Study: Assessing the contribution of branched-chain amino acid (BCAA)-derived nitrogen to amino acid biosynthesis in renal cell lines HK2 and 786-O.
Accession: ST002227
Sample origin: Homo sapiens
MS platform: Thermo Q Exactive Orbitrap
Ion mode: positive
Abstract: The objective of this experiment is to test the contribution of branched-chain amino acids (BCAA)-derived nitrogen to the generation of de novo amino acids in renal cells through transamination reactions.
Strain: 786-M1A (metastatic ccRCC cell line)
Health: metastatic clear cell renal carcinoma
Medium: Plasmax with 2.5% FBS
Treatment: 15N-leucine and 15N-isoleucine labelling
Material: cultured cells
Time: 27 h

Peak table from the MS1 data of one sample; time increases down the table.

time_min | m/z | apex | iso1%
4.16 | 302.146 | 1.1e5 | -
4.16 | 132.087 | 8.7e4 | -
4.16 | 133.056 | 8.2e4 | -
4.18 | 174.125 | 6.9e5 | 9
4.18 | 204.091 | 4.6e5 | -
4.18 | 205.119 | 2.7e5 | -
4.18 | 732.550 | 1.3e5 | 33
4.18 | 458.101 | 1.2e5 | -
4.18 | 132.085 | 1.1e5 | -
4.18 | 106.049 | 8.8e4 | -
4.18 | 395.354 | 8.3e4 | -
4.18 | 192.023 | 8.2e4 | -
4.20 | 98.984 | 5.8e5 | -
4.20 | 371.229 | 4.4e5 | 28
4.20 | 129.102 | 3.6e5 | -
4.20 | 204.101 | 1.6e5 | -
4.20 | 132.106 | 1.6e5 | -
4.20 | 132.096 | 1.5e5 | -
4.20 | 204.104 | 1.5e5 | -
4.20 | 212.103 | 1.1e5 | -
4.20 | 132.117 | 1.1e5 | -
4.20 | 187.998 | 8.7e4 | -
4.23 | 204.110 | 2.9e5 | -
4.23 | 148.060 | 2.8e5 | -
4.23 | 177.062 | 2.2e5 | -
4.23 | 419.312 | 2.0e5 | -
4.23 | 212.083 | 1.8e5 | -
4.23 | 212.127 | 1.4e5 | -
4.23 | 247.226 | 9.7e4 | -
4.23 | 420.316 | 9.5e4 | -
4.25 | 88.075 | 6.8e5 | -
4.25 | 204.154 | 4.6e5 | -
4.25 | 335.156 | 3.1e5 | -
4.25 | 131.047 | 2.6e5 | -
4.25 | 144.101 | 2.5e5 | -
4.25 | 459.098 | 2.3e5 | -
4.25 | 204.098 | 1.3e5 | -
4.25 | 184.057 | 1.3e5 | -
4.25 | 211.068 | 1.1e5 | -
4.25 | 155.129 | 8.9e4 | -
4.27 | 100.112 | 1.0e6 | -
4.27 | 145.049 | 5.0e5 | -
4.27 | 85.027 | 2.3e5 | -
4.27 | 212.105 | 1.8e5 | -
4.27 | 460.098 | 1.4e5 | -
4.27 | 228.268 | 1.4e5 | -
4.27 | 614.481 | 1.3e5 | -
4.27 | 117.067 | 1.0e5 | -
4.29 | 123.055 | 6.1e5 | -
4.29 | 103.955 | 2.5e5 | -
4.29 | 85.028 | 2.1e5 | -
4.29 | 240.169 | 1.4e5 | -
4.29 | 209.091 | 1.2e5 | -
4.29 | 129.127 | 1.1e5 | -
4.29 | 176.037 | 1.0e5 | -
4.31 | 205.120 | 3.5e5 | -
4.31 | 237.195 | 1.6e5 | -
4.31 | 171.076 | 1.2e5 | -
4.31 | 115.075 | 1.2e5 | -
4.31 | 250.117 | 1.0e5 | -
4.31 | 217.068 | 9.9e4 | -
4.31 | 85.047 | 9.2e4 | -
4.33 | 116.070 | 4.5e5 | -
4.33 | 204.135 | 3.6e5 | -
4.33 | 118.050 | 2.4e5 | -
4.33 | 99.055 | 2.3e5 | -
4.33 | 540.444 | 1.5e5 | -
4.33 | 129.077 | 1.5e5 | -
4.33 | 204.086 | 1.4e5 | -
4.33 | 188.175 | 1.0e5 | -
4.33 | 98.096 | 9.7e4 | -
4.35 | 98.984 | 6.0e5 | -
4.35 | 118.120 | 3.8e5 | -
4.35 | 204.041 | 2.0e5 | -
4.35 | 204.146 | 1.7e5 | -
4.35 | 158.096 | 1.1e5 | -
4.35 | 85.028 | 1.1e5 | -
4.35 | 571.459 | 1.0e5 | -
4.35 | 214.068 | 9.0e4 | -
4.37 | 204.094 | 3.3e5 | -
4.37 | 118.108 | 1.8e5 | -
4.37 | 204.143 | 1.4e5 | -
4.37 | 338.265 | 1.1e5 | -
4.37 | 584.470 | 1.0e5 | -
4.37 | 117.102 | 8.8e4 | -
4.37 | 187.126 | 8.5e4 | -
4.39 | 118.098 | 6.9e5 | -
4.39 | 118.079 | 4.7e5 | -
4.39 | 328.331 | 1.2e5 | -
4.41 | 118.070 | 6.2e5 | -
4.41 | 166.097 | 2.7e5 | -
4.41 | 155.117 | 1.1e5 | -
4.44 | 127.072 | 4.8e5 | -
4.44 | 118.077 | 3.9e5 | -
4.44 | 139.049 | 2.0e5 | -
4.44 | 275.257 | 1.6e5 | -
4.44 | 225.134 | 1.5e5 | -
4.44 | 164.136 | 1.2e5 | -
4.44 | 406.221 | 1.0e5 | -
4.44 | 300.119 | 1.0e5 | -
4.46 | 140.068 | 2.7e5 | -
4.46 | 235.164 | 2.6e5 | -
4.46 | 87.099 | 1.7e5 | -
4.46 | 142.116 | 1.3e5 | -
4.46 | 288.191 | 1.2e5 | -
4.46 | 323.018 | 8.9e4 | -
4.48 | 310.234 | 3.7e5 | -
4.48 | 220.181 | 2.4e5 | -
4.48 | 257.147 | 2.1e5 | -
4.50 | 118.051 | 5.8e5 | -
4.50 | 118.093 | 4.1e5 | -
4.50 | 118.076 | 4.0e5 | -
4.50 | 118.094 | 3.5e5 | -
4.50 | 118.049 | 2.9e5 | -
4.50 | 142.122 | 2.1e5 | -
4.50 | 176.065 | 1.5e5 | -
4.50 | 176.139 | 1.4e5 | -
4.50 | 82.052 | 1.4e5 | -
4.50 | 111.055 | 1.4e5 | -
4.50 | 418.314 | 1.2e5 | -
4.50 | 204.152 | 1.2e5 | -
4.53 | 118.091 | 7.5e5 | -
4.53 | 118.121 | 6.9e5 | -
4.53 | 139.050 | 2.6e5 | -
4.53 | 101.059 | 1.8e5 | -
4.53 | 216.057 | 1.5e5 | -
4.55 | 118.074 | 1.0e6 | -
4.55 | 459.098 | 2.7e5 | -
4.55 | 105.953 | 1.5e5 | -
4.55 | 212.127 | 1.3e5 | -
4.57 | 461.095 | 2.2e5 | -
4.57 | 458.101 | 2.1e5 | -
4.57 | 460.098 | 1.6e5 | -
4.57 | 118.066 | 1.5e5 | -
4.57 | 272.125 | 9.9e4 | -
4.59 | 98.984 | 5.7e5 | -
4.59 | 291.069 | 2.3e5 | -
4.59 | 370.232 | 2.2e5 | -
4.59 | 133.093 | 2.0e5 | -
4.59 | 137.045 | 1.4e5 | -
4.59 | 344.227 | 1.3e5 | -
4.59 | 214.119 | 1.3e5 | -
4.61 | 123.055 | 9.7e5 | -
4.61 | 118.123 | 2.0e5 | -
4.61 | 257.073 | 1.2e5 | -
4.64 | 180.159 | 1.6e5 | -
4.64 | 180.044 | 1.3e5 | -
4.64 | 254.993 | 1.2e5 | -
4.64 | 283.164 | 1.1e5 | -
4.64 | 145.097 | 1.0e5 | -
4.64 | 684.200 | 9.0e4 | -
4.68 | 139.050 | 3.6e5 | -
4.68 | 237.910 | 2.4e5 | -
4.68 | 262.123 | 1.4e5 | -
4.68 | 175.071 | 1.2e5 | -
4.68 | 584.470 | 8.9e4 | -
4.68 | 154.122 | 8.5e4 | -
4.70 | 174.991 | 2.0e5 | -
4.72 | 98.984 | 5.8e5 | -
4.74 | 102.055 | 1.5e5 | -
4.74 | 164.091 | 1.4e5 | -
4.76 | 156.174 | 9.2e5 | 12
4.76 | 104.052 | 5.9e5 | -
4.76 | 139.050 | 3.3e5 | -
4.76 | 157.060 | 1.6e5 | -
4.76 | 95.060 | 1.2e5 | -
4.79 | 100.112 | 9.7e5 | -
4.81 | 98.984 | 5.9e5 | -
4.83 | 139.050 | 3.2e5 | -
4.83 | 133.105 | 2.6e5 | -
4.83 | 155.053 | 9.8e4 | -
4.85 | 306.253 | 1.2e5 | -
4.85 | 403.130 | 8.9e4 | -
4.85 | 254.172 | 8.5e4 | -
4.87 | 194.048 | 2.8e5 | -
4.89 | 100.112 | 9.9e5 | -
4.89 | 274.909 | 1.1e5 | -
4.89 | 122.081 | 9.8e4 | -
4.91 | 222.096 | 1.3e5 | -
4.91 | 155.106 | 8.7e4 | -
4.91 | 103.086 | 8.3e4 | -
4.94 | 205.086 | 1.6e5 | -
4.94 | 89.071 | 1.6e5 | -
4.94 | 227.102 | 1.2e5 | -
4.94 | 326.987 | 8.1e4 | -
4.94 | 210.169 | 8.1e4 | -
4.96 | 204.086 | 3.5e5 | -
4.96 | 188.061 | 1.3e5 | -
4.96 | 348.027 | 8.7e4 | -
4.98 | 244.078 | 9.5e5 | -
4.98 | 170.117 | 1.5e5 | -
4.98 | 223.096 | 1.2e5 | -
5.00 | 138.054 | 4.6e5 | -
5.00 | 332.004 | 2.9e5 | -
5.00 | 139.050 | 2.1e5 | -
5.00 | 215.163 | 1.1e5 | -
5.00 | 143.106 | 8.8e4 | -
5.00 | 215.138 | 8.4e4 | -
5.02 | 213.122 | 6.0e5 | 13
5.02 | 186.076 | 1.3e5 | -
5.02 | 187.999 | 1.3e5 | -
5.02 | 218.091 | 1.2e5 | -
5.02 | 189.066 | 9.3e4 | -
5.02 | 188.044 | 8.2e4 | -
5.04 | 205.106 | 2.8e5 | -
5.04 | 158.083 | 2.2e5 | -
5.04 | 157.075 | 2.1e5 | -
5.04 | 175.086 | 1.7e5 | -
5.04 | 221.091 | 1.5e5 | -
5.04 | 212.127 | 1.5e5 | -
5.04 | 188.096 | 1.1e5 | -
5.04 | 191.081 | 9.4e4 | -
5.04 | 533.093 | 8.9e4 | -
5.06 | 142.159 | 1.1e6 | -
5.06 | 130.065 | 3.6e5 | -
5.06 | 205.105 | 2.5e5 | -
5.06 | 315.157 | 2.3e5 | -
5.06 | 246.094 | 1.7e5 | -
5.06 | 271.042 | 8.3e4 | -
5.09 | 227.078 | 1.0e6 | 13
5.09 | 146.059 | 9.7e5 | 12
5.09 | 132.080 | 5.4e5 | 13
5.09 | 144.080 | 4.9e5 | 11
5.09 | 239.148 | 1.9e5 | -
5.09 | 409.185 | 1.5e5 | -
5.09 | 322.153 | 1.1e5 | -
5.09 | 212.062 | 9.3e4 | -
5.09 | 261.241 | 8.7e4 | -
5.09 | 245.081 | 8.3e4 | -
5.09 | 531.096 | 8.2e4 | -
5.09 | 701.201 | 8.2e4 | -
5.11 | 249.060 | 8.1e5 | 14
5.11 | 98.984 | 5.9e5 | -
5.11 | 118.065 | 4.7e5 | 14
5.11 | 416.183 | 3.6e5 | 19
5.11 | 243.052 | 2.9e5 | -
5.11 | 206.094 | 2.8e5 | -
5.11 | 475.131 | 1.8e5 | -
5.11 | 443.227 | 1.3e5 | -
5.11 | 333.188 | 9.6e4 | -
5.13 | 289.052 | 2.9e5 | -
5.13 | 246.123 | 2.2e5 | -
5.13 | 170.059 | 1.9e5 | -
5.13 | 460.147 | 1.4e5 | -
5.13 | 188.081 | 1.1e5 | -
5.13 | 224.112 | 9.5e4 | -
5.13 | 160.075 | 9.3e4 | -
5.15 | 100.112 | 9.7e5 | -
5.15 | 250.050 | 5.5e5 | -
5.15 | 205.086 | 3.5e5 | -
5.15 | 445.163 | 2.5e5 | -
5.15 | 188.061 | 2.3e5 | -
5.15 | 220.117 | 1.4e5 | -
5.15 | 245.149 | 8.7e4 | -
5.17 | 236.072 | 2.1e5 | -
5.17 | 275.102 | 1.9e5 | -
5.17 | 207.103 | 1.8e5 | -
5.17 | 355.024 | 1.6e5 | -
5.17 | 143.072 | 1.4e5 | -
5.19 | 98.984 | 5.5e5 | -
5.23 | 119.083 | 2.6e5 | -
5.26 | 205.118 | 1.0e5 | -
5.26 | 430.070 | 9.6e4 | -
5.28 | 134.081 | 9.3e4 | -
5.30 | 100.112 | 9.6e5 | -
5.30 | 88.075 | 6.4e5 | -
5.30 | 158.083 | 1.3e5 | -
5.30 | 600.465 | 8.3e4 | -
5.32 | 98.984 | 6.2e5 | -
5.32 | 217.067 | 2.8e5 | -
5.34 | 127.050 | 1.5e5 | -
5.38 | 112.050 | 2.4e5 | -
5.38 | 266.074 | 2.1e5 | -
5.38 | 250.987 | 1.4e5 | -
5.38 | 261.159 | 1.1e5 | -
5.41 | 190.049 | 1.9e5 | -
5.41 | 129.102 | 1.8e5 | -
5.41 | 277.198 | 1.2e5 | -
5.41 | 112.069 | 1.1e5 | -
5.41 | 129.127 | 1.0e5 | -
5.41 | 145.979 | 8.3e4 | -
5.43 | 348.989 | 8.2e4 | -
5.45 | 128.143 | 4.0e5 | -
5.45 | 142.154 | 1.1e5 | -
5.45 | 316.187 | 9.2e4 | -
5.45 | 270.180 | 8.8e4 | -
5.47 | 274.909 | 1.3e5 | -
5.47 | 311.237 | 9.0e4 | -
5.47 | 142.142 | 8.4e4 | -
5.49 | 250.118 | 8.3e4 | -
5.51 | 148.096 | 4.0e5 | -
5.58 | 247.226 | 9.0e4 | -
5.60 | 119.089 | 9.5e5 | -
5.60 | 173.091 | 2.6e5 | -
5.60 | 203.052 | 1.4e5 | -
5.60 | 202.042 | 1.0e5 | -
5.60 | 142.116 | 1.0e5 | -
5.62 | 100.112 | 1.1e6 | -
5.62 | 88.050 | 9.4e4 | -
5.64 | 118.072 | 9.9e4 | -
5.64 | 174.038 | 8.2e4 | -
5.68 | 257.073 | 2.2e5 | -
5.68 | 444.085 | 2.1e5 | -
5.68 | 246.133 | 9.0e4 | -
5.73 | 126.130 | 4.0e5 | -
5.73 | 193.094 | 3.2e5 | -
5.73 | 126.150 | 2.3e5 | -
5.73 | 162.049 | 2.1e5 | -
5.73 | 126.120 | 1.9e5 | -
5.73 | 125.107 | 1.6e5 | -
5.73 | 210.092 | 1.3e5 | -
5.73 | 213.159 | 1.0e5 | -
5.73 | 96.080 | 9.4e4 | -
5.75 | 166.107 | 1.1e6 | 8
5.75 | 130.159 | 8.5e5 | -
5.75 | 191.110 | 2.9e5 | -
5.75 | 383.216 | 1.2e5 | -
5.75 | 212.081 | 1.2e5 | -
5.75 | 172.132 | 1.1e5 | -
5.75 | 314.178 | 9.1e4 | -
5.75 | 89.059 | 8.8e4 | -
5.75 | 118.080 | 8.6e4 | -
5.77 | 356.216 | 9.0e5 | -
5.77 | 98.984 | 6.0e5 | -
5.77 | 126.131 | 4.0e5 | -
5.77 | 126.121 | 3.3e5 | -
5.77 | 126.174 | 1.7e5 | -
5.77 | 251.174 | 1.5e5 | -
5.77 | 193.133 | 1.5e5 | -
5.77 | 500.295 | 9.7e4 | -
5.77 | 117.091 | 9.6e4 | -
5.77 | 235.153 | 8.6e4 | -
5.79 | 117.067 | 3.2e5 | -
5.79 | 103.124 | 2.6e5 | -
5.79 | 260.221 | 2.1e5 | -
5.79 | 228.122 | 1.9e5 | -
5.79 | 260.127 | 1.2e5 | -
5.79 | 337.223 | 1.1e5 | -
5.79 | 144.101 | 1.1e5 | -
5.79 | 439.380 | 9.9e4 | -
5.79 | 153.090 | 8.3e4 | -
5.81 | 159.112 | 5.4e5 | -
5.81 | 316.283 | 3.3e5 | -
5.81 | 446.082 | 2.3e5 | -
5.81 | 126.097 | 1.9e5 | -
5.81 | 404.299 | 1.7e5 | -
5.81 | 198.088 | 1.0e5 | -
5.81 | 126.153 | 9.6e4 | -
5.84 | 261.120 | 1.0e6 | -
5.84 | 196.080 | 4.3e5 | -
5.84 | 194.117 | 4.0e5 | -
5.84 | 212.084 | 3.1e5 | -
5.84 | 203.138 | 2.8e5 | -
5.84 | 306.180 | 2.1e5 | -
5.84 | 357.221 | 1.5e5 | -
5.84 | 188.175 | 1.3e5 | -
5.84 | 160.096 | 1.2e5 | -
5.84 | 139.086 | 1.0e5 | -
5.84 | 176.989 | 9.5e4 | -
5.84 | 430.253 | 8.5e4 | -
5.84 | 216.122 | 8.3e4 | -
5.86 | 454.132 | 3.3e5 | 21
5.86 | 400.242 | 2.3e5 | -
5.86 | 198.112 | 1.5e5 | -
5.86 | 224.127 | 1.1e5 | -
5.86 | 189.123 | 9.2e4 | -
5.86 | 235.168 | 9.2e4 | -
5.86 | 109.076 | 8.4e4 | -
5.88 | 117.074 | 1.1e6 | -
5.88 | 170.099 | 3.2e5 | -
5.88 | 452.135 | 3.1e5 | -
5.88 | 79.124 | 2.9e5 | -
5.88 | 264.158 | 1.6e5 | -
5.88 | 118.098 | 1.3e5 | -
5.88 | 244.117 | 9.8e4 | -
5.88 | 179.127 | 8.6e4 | -
5.88 | 196.864 | 8.1e4 | -
5.90 | 126.141 | 5.6e5 | -
5.90 | 212.105 | 3.0e5 | -
5.90 | 168.166 | 1.6e5 | -
5.90 | 212.126 | 1.5e5 | -
5.90 | 302.146 | 1.5e5 | -
5.90 | 126.128 | 1.5e5 | -
5.90 | 112.120 | 1.4e5 | -
5.90 | 228.268 | 1.2e5 | -
5.90 | 126.119 | 1.1e5 | -
5.90 | 317.287 | 1.0e5 | -
5.90 | 126.099 | 1.0e5 | -
5.90 | 228.058 | 9.9e4 | -
5.90 | 155.046 | 9.4e4 | -
5.90 | 260.184 | 9.3e4 | -
5.90 | 198.861 | 8.5e4 | -
5.90 | 732.549 | 8.2e4 | -
5.92 | 213.093 | 2.5e5 | -
5.92 | 412.349 | 2.3e5 | 19
5.92 | 97.039 | 1.2e5 | -
5.92 | 102.074 | 1.0e5 | -
5.92 | 221.137 | 9.0e4 | -
5.94 | 204.113 | 1.2e5 | -
5.94 | 438.303 | 1.1e5 | -
